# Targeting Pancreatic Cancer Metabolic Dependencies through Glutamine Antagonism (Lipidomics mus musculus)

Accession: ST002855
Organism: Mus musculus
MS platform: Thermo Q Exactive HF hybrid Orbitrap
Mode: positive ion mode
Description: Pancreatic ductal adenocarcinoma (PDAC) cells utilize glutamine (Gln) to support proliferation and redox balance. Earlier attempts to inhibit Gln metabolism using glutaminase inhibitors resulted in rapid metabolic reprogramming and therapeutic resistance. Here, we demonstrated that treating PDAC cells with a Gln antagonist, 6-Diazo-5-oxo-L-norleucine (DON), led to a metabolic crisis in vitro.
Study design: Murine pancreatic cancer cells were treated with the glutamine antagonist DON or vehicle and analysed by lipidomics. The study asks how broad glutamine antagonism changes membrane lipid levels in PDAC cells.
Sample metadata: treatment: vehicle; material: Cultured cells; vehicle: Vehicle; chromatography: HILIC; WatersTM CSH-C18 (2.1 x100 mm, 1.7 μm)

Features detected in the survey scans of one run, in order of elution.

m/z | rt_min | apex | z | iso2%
577.480 | 14.88 | 3.8e4 | - | -
842.580 | 14.88 | 1.7e4 | - | -
708.512 | 14.88 | 1.7e4 | - | -
372.100 | 14.88 | 1.5e4 | - | -
366.264 | 14.88 | 1.3e4 | - | -
504.353 | 14.88 | 1.3e4 | - | -
641.512 | 14.90 | 1.5e5 | 1 | -
846.620 | 14.90 | 1.4e5 | 1 | -
848.653 | 14.90 | 6.3e4 | 1 | -
677.583 | 14.90 | 4.8e4 | - | -
457.461 | 14.90 | 2.9e4 | - | -
724.516 | 14.90 | 2.5e4 | - | -
704.523 | 14.90 | 2.2e4 | - | -
657.486 | 14.90 | 2.1e4 | - | -
479.443 | 14.90 | 2.1e4 | - | -
869.609 | 14.90 | 2.0e4 | - | -
714.588 | 14.90 | 1.6e4 | - | -
462.342 | 14.90 | 1.4e4 | - | -
830.648 | 14.93 | 1.0e5 | 1 | -
618.582 | 14.93 | 8.4e4 | - | -
835.666 | 14.93 | 8.0e4 | 1 | -
640.564 | 14.93 | 7.1e4 | - | -
808.666 | 14.93 | 6.9e4 | - | -
638.608 | 14.93 | 6.7e4 | 1 | -
538.398 | 14.93 | 2.8e4 | - | -
746.606 | 14.95 | 1.1e5 | 1 | -
831.695 | 14.95 | 7.3e4 | - | -
668.619 | 14.95 | 3.1e4 | 1 | -
778.572 | 14.97 | 1.1e5 | 1 | -
740.557 | 14.97 | 6.8e4 | 1 | -
820.620 | 14.97 | 6.7e4 | 1 | -
800.554 | 14.97 | 6.5e4 | 1 | -
803.660 | 14.97 | 6.2e4 | - | -
642.545 | 14.97 | 6.1e4 | - | -
647.501 | 14.97 | 4.1e4 | - | -
768.589 | 14.97 | 3.1e4 | - | -
866.664 | 14.97 | 2.9e4 | 1 | -
782.606 | 14.99 | 2.0e5 | - | -
564.535 | 14.99 | 1.8e5 | 1 | 6
622.588 | 14.99 | 1.6e5 | 1 | 14
